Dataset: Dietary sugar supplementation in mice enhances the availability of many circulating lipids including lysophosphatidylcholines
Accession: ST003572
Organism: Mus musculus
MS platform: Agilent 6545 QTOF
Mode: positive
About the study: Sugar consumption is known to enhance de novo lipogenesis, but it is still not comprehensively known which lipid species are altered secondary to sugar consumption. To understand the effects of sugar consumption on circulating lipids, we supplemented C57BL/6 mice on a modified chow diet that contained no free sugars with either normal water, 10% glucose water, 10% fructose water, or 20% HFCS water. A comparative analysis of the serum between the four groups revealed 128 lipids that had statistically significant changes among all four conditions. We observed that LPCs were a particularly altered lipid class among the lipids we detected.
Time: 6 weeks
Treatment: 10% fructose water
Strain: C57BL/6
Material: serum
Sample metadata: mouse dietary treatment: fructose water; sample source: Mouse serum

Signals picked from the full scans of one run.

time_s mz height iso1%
1374 966.7 6.7e2 -
1374 1021.8 6.6e2 79
1374 515.4 4.9e2 -
1374 847.7 4.7e2 -
1374 370.4 4.2e2 -
1375 283.3 9.5e2 -
1375 912.8 4.0e2 74
1375 487.4 3.8e2 -
1376 965.7 1.1e3 -
1376 284.3 3.5e2 -
1376 478.4 3.5e2 -
1377 953.8 4.2e2 -
1377 873.7 1.4e3 63
1377 938.8 1.3e3 -
1377 906.8 6.1e2 -
1377 862.8 4.0e2 -
1378 823.7 5.4e2 76
1378 849.7 5.3e2 -
1378 767.6 3.7e2 -
1378 792.7 7.7e2 49
1378 716.4 4.9e2 -
1379 991.8 2.6e3 54
1379 706.6 1.2e3 -
1379 711.6 6.8e2 65
1379 888.8 6.6e2 69
1379 916.7 6.2e2 -
1379 933.8 4.2e2 -
1380 978.8 2.4e3 -
1380 818.7 1.6e3 51
1380 804.5 5.4e2 -
1380 997.8 1.2e3 -
1380 367.3 1.0e3 35
1380 745.8 5.2e2 53
1381 915.7 8.4e2 -
1381 707.6 6.7e2 -
1381 484.4 5.0e2 -
1381 1067.9 3.6e2 -
1381 978.8 2.7e3 59
1381 849.7 1.2e3 -
1381 898.8 3.4e2 -
1382 967.8 4.5e2 -
1382 500.5 3.8e2 -
1382 776.7 2.7e3 58
1382 997.8 2.4e3 47
1382 996.8 1.9e3 -
1382 928.8 9.0e2 65
1382 722.6 8.9e2 -
1382 932.8 5.4e2 -
1382 1066.9 4.0e2 -
1383 256.3 9.1e2 -
1383 689.6 3.7e2 -
1383 914.8 2.5e3 57
1383 1054.9 1.7e3 76
1383 762.6 1.2e3 52
1383 790.7 1.0e3 64
1383 991.7 8.1e2 -
1384 850.7 7.8e2 41
1384 321.2 5.6e2 -
1384 722.6 1.9e3 46
1384 876.7 1.9e3 -
1384 736.7 4.4e2 -
1384 737.7 3.5e2 -
1385 891.7 4.7e2 -
1385 849.7 1.2e3 -
1386 954.8 2.3e3 -
1386 980.9 1.7e3 -
1386 722.6 1.5e3 -
1386 953.8 3.4e2 -
1386 924.8 9.5e2 -
1387 984.7 5.8e2 -
1387 880.7 9.4e2 68
1387 951.8 5.3e2 -
1387 994.8 3.4e2 -
1388 980.9 1.7e3 -
1388 1022.8 8.0e2 87
1388 976.8 7.0e2 -
1388 962.8 4.0e2 -
1389 752.7 1.2e3 -
1389 983.7 4.7e2 -
1389 985.7 3.4e2 -
1389 908.8 1.4e3 61
1389 1155.3 7.1e2 -
1389 575.5 3.4e2 -
1390 1156.3 8.4e2 101
1390 1010.7 7.5e2 70
1390 1128.3 1.4e3 103
1390 996.8 1.1e3 -
1390 935.8 4.1e2 69
1391 954.9 2.5e3 64
1391 768.7 4.5e2 -
1391 926.8 4.5e2 -
1391 969.7 4.4e2 -
1392 766.7 1.1e3 -
1392 283.3 8.1e2 -
1392 754.7 6.6e2 -
1392 832.7 4.6e2 -
1392 1037.7 3.4e2 -
1392 682.6 9.4e2 -
1393 700.5 3.9e2 -
1393 753.7 1.8e3 -
1393 767.7 7.4e2 -
1393 487.4 4.5e2 -
1393 1036.7 4.2e2 -
1393 297.2 3.5e2 -
1394 876.7 1.9e3 -
1394 683.6 5.6e2 -
1394 808.7 1.0e3 -
1394 858.8 9.4e2 69
1394 687.6 4.7e2 -
1394 770.7 4.5e2 -
1395 283.3 8.0e2 -
1395 515.4 6.3e2 -
1395 744.6 6.2e2 -
1395 700.6 4.3e2 -
1395 849.7 4.9e2 -
1395 929.8 3.7e2 -
1396 369.4 2.6e3 34
1397 820.7 1.5e3 -
1397 743.6 1.2e3 67
1397 908.8 9.7e2 -
1397 809.7 6.1e2 -
1398 864.8 5.1e2 87
1398 986.7 7.3e2 -
1398 995.8 6.2e2 -
1399 938.8 4.8e2 -
1399 979.8 4.6e2 -
1400 998.8 1.3e3 85
1400 794.7 1.3e3 58
1400 825.7 1.1e3 66
1400 917.7 8.4e2 -
1400 952.8 6.3e2 82
1400 1012.7 4.9e2 61
1400 930.8 4.5e2 -
1400 987.7 4.0e2 -
1400 937.7 3.8e2 -
1400 985.7 3.5e2 -
1400 934.8 1.4e3 66
1400 979.9 4.4e2 -
1400 959.7 3.5e2 -
1401 995.9 1.0e3 -
1401 904.8 1.2e3 -
1401 1004.9 3.8e2 -
1402 1042.9 9.6e2 82
1402 977.8 7.3e2 -
1402 1056.9 3.9e2 86
1402 478.4 4.3e2 -
1403 867.7 4.9e2 74
1403 903.8 4.2e2 -
1404 573.5 5.4e2 -
1404 1202.3 1.5e3 92
1404 1230.3 8.0e2 85
1404 1229.3 5.3e2 -
1405 575.5 1.3e3 39
1405 893.7 1.3e3 55
1405 928.8 1.9e3 69
1405 971.8 8.5e2 -
1405 962.7 6.2e2 66
1405 936.6 4.6e2 -
1406 902.8 1.0e3 -
1406 880.7 5.3e2 -
1406 855.7 3.8e2 -
1406 884.8 8.2e2 65
1406 601.5 6.1e2 -
1406 934.9 5.9e2 72
1406 985.7 3.7e2 -
1406 284.3 3.5e2 -
1407 980.9 1.8e3 -
1407 914.8 6.4e2 -
1407 599.5 6.2e2 -
1407 979.8 6.1e2 -
1408 829.7 2.1e3 57
1408 952.8 8.5e2 -
1408 1021.9 8.0e2 -
1409 370.4 4.9e2 -
1409 978.8 1.1e3 62
1409 943.7 1.1e3 68
1409 577.5 6.6e2 50
1409 784.7 4.8e2 55
1410 952.8 1.4e3 -
1410 714.6 1.2e3 57
1410 937.8 9.2e2 47
1410 964.8 4.9e2 -
1410 963.8 4.8e2 -
1410 878.8 3.9e2 -
1410 808.7 6.8e2 68
1410 1004.9 6.5e2 71
1411 754.7 6.4e2 77
1411 972.9 5.2e2 -
1411 893.7 5.0e2 -
1412 1012.7 5.2e2 91
1412 1038.7 3.7e2 -
1412 962.7 3.6e2 -
1412 1044.9 6.2e2 -
1412 515.4 5.2e2 -
1413 834.8 2.5e3 52
1413 904.8 1.3e3 59
1413 839.7 4.0e2 -
1413 931.9 1.8e3 -
1413 283.3 8.0e2 -
1414 501.4 1.4e3 -
